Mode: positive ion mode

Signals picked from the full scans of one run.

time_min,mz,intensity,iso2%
0.70,729.844,2.6e1,-
0.70,116.988,2.1e1,-
0.70,149.050,1.9e1,-
0.70,678.829,1.9e1,-
0.70,110.547,1.2e1,-
0.71,100.027,6.0e1,-
0.71,556.859,5.9e1,-
0.71,703.797,5.4e1,-
0.71,452.901,5.0e1,-
0.71,785.825,4.7e1,-
0.71,558.841,4.2e1,-
0.71,327.899,3.8e1,-
0.71,786.812,3.4e1,-
0.71,117.949,2.8e1,-
0.71,568.855,1.9e1,-
0.71,454.904,1.9e1,-
0.71,842.833,1.8e1,-
0.71,724.877,1.8e1,-
0.71,110.264,1.7e1,-
0.71,110.318,1.5e1,-
0.71,713.766,1.4e1,-
0.71,986.801,1.4e1,-
0.72,131.040,6.0e1,-
0.72,614.865,5.3e1,-
0.72,755.845,4.5e1,-
0.72,285.899,4.2e1,-
0.72,481.858,3.9e1,-
0.72,446.833,3.7e1,-
0.72,261.038,3.2e1,-
0.72,726.865,3.0e1,-
0.72,582.896,3.0e1,-
0.72,105.004,2.9e1,-
0.72,185.962,2.9e1,-
0.72,728.856,2.8e1,-
0.72,168.051,2.0e1,-
0.72,105.968,1.6e1,-
0.72,928.762,1.4e1,-
0.72,635.809,1.3e1,-
0.73,386.923,5.6e1,-
0.73,123.045,5.2e1,-
0.73,301.907,4.3e1,-
0.73,754.865,3.9e1,-
0.73,584.894,3.8e1,-
0.73,497.906,3.6e1,-
0.73,172.068,2.8e1,-
0.73,227.994,1.4e1,-
0.74,244.873,5.5e1,-
0.78,462.771,4.9e1,-
0.83,399.147,3.6e1,-
0.84,133.063,5.1e1,-
0.85,472.869,4.2e1,-
0.85,304.149,1.5e1,-
0.87,203.055,4.9e1,-
0.88,277.039,2.3e1,-
0.89,383.095,3.7e1,-
0.90,159.057,4.8e1,-
0.91,193.074,5.7e1,-
0.92,1751.049,4.1e1,-
0.92,157.011,2.7e1,-
0.93,690.199,6.0e1,-
0.93,885.254,5.6e1,-
0.93,146.093,5.2e1,-
0.93,189.044,5.0e1,-
0.93,1569.495,3.2e1,-
0.93,631.148,2.6e1,-
0.93,106.053,1.9e1,-
0.94,712.203,5.8e1,-
0.94,1578.992,5.4e1,-
0.94,462.190,5.2e1,-
0.94,133.061,5.1e1,-
0.94,360.155,4.0e1,-
0.94,883.258,3.8e1,-
0.95,514.129,4.9e1,-
0.96,185.010,4.9e1,-
0.96,776.119,4.8e1,-
0.96,837.133,4.2e1,-
0.96,275.999,3.4e1,-
0.96,777.149,2.2e1,-
0.96,499.129,4.2e1,-
0.96,805.186,3.6e1,-
0.97,1240.191,2.6e1,-
0.98,227.024,4.5e1,-
0.98,860.131,3.3e1,-
0.98,143.036,2.5e1,-
0.98,125.027,1.2e1,-
0.99,244.993,5.6e1,-
0.99,243.998,4.5e1,-
0.99,113.024,2.3e1,-
0.99,174.892,2.0e1,-
0.99,463.068,2.0e1,-
0.99,652.944,1.2e1,-
1.00,995.027,1.7e1,-
1.01,476.167,5.1e1,-
1.01,210.942,1.8e1,-
1.02,261.049,3.8e1,-
1.02,874.099,2.3e1,-
1.02,157.015,2.3e1,-
1.02,448.167,2.2e1,-
1.02,457.012,1.7e1,-
1.02,838.135,1.5e1,-
1.02,614.055,9.9e0,-
1.03,490.186,5.3e1,-
1.03,739.146,2.7e1,-
1.04,576.108,2.5e1,-
1.04,145.053,2.5e1,-
1.04,836.138,2.4e1,-
1.04,231.000,2.1e1,-
1.04,491.178,1.8e1,-
1.04,205.956,1.5e1,-
1.04,806.167,1.4e1,-
1.04,129.019,9.4e0,-
1.06,432.168,1.3e1,-
1.07,275.996,4.4e1,-
1.07,325.117,4.0e1,-
1.07,641.057,1.0e1,-
1.07,495.016,2.8e1,-
1.08,397.050,1.9e1,-
1.09,531.067,2.7e1,-
1.12,285.922,1.1e1,-
1.13,531.075,2.5e1,-
1.14,231.968,1.8e1,-
1.15,138.059,1.1e1,-
1.16,322.977,5.4e1,-
1.16,279.035,1.8e1,-
1.16,229.973,1.3e1,-
1.17,368.007,1.5e1,-
1.18,210.946,9.9e0,-
1.19,139.007,2.5e1,-
1.20,130.050,3.5e1,-
1.20,102.090,1.6e1,-
1.20,128.955,1.4e1,-
1.20,134.048,1.3e1,-
1.22,127.042,2.9e1,-
1.22,396.034,2.8e1,-
1.22,123.046,2.8e1,-
1.23,325.048,4.8e1,-
1.23,363.006,4.6e1,-
1.23,145.052,1.8e1,-
1.23,275.995,2.4e1,-
1.23,158.965,1.5e1,-
1.23,150.058,1.5e1,-
1.23,721.094,1.1e1,-
1.24,147.033,9.3e0,-
1.26,215.020,1.3e1,-
1.28,143.034,1.4e1,-
1.29,157.013,3.5e1,-
1.31,101.025,2.3e1,-
1.32,217.132,5.7e1,-
1.32,115.039,2.9e1,-
1.32,147.080,1.6e1,-
1.32,145.052,1.0e1,-
1.33,136.065,4.7e1,-
1.33,115.042,2.5e1,-
1.33,308.099,2.4e1,-
1.34,124.043,2.6e1,-
1.34,246.156,1.2e1,-
1.35,185.009,6.0e1,-
1.37,165.055,4.7e1,-
1.37,588.072,9.4e0,-
1.38,111.013,1.7e1,-
1.38,427.008,1.1e1,-
1.38,426.021,1.0e1,-
1.39,189.043,2.5e1,-
1.39,102.056,1.3e1,-
1.40,230.988,3.0e1,-
1.40,247.050,1.5e1,-
1.41,151.064,1.6e1,-
1.42,277.040,4.6e1,-
1.43,104.056,3.7e1,-
1.43,134.044,1.7e1,-
1.44,391.973,2.3e1,-
1.45,261.059,1.7e1,-
1.45,102.094,1.2e1,-
1.45,453.983,1.0e1,-
1.46,148.060,2.6e1,-
1.46,201.963,2.2e1,-
1.47,308.095,1.9e1,-
1.48,227.021,5.7e1,-
1.48,245.000,2.7e1,-
1.48,485.027,1.4e1,-
1.48,601.064,1.3e1,-
1.49,141.020,6.0e1,-
1.49,157.017,5.1e1,-
1.49,405.985,4.1e1,-
1.49,170.021,2.9e1,-
1.49,452.996,2.8e1,-
1.49,182.085,1.3e1,-
1.50,130.051,4.4e1,-
1.50,244.994,2.7e1,-
1.50,104.107,2.4e1,-
1.51,440.001,5.1e1,-
1.51,391.986,3.7e1,-
1.51,187.111,2.0e1,-
1.51,433.980,1.7e1,-
1.52,147.030,4.7e1,-
1.52,215.022,4.7e1,-
1.52,335.947,2.8e1,-
1.52,201.961,2.7e1,-
1.52,683.914,1.9e1,-
1.52,102.093,1.3e1,-
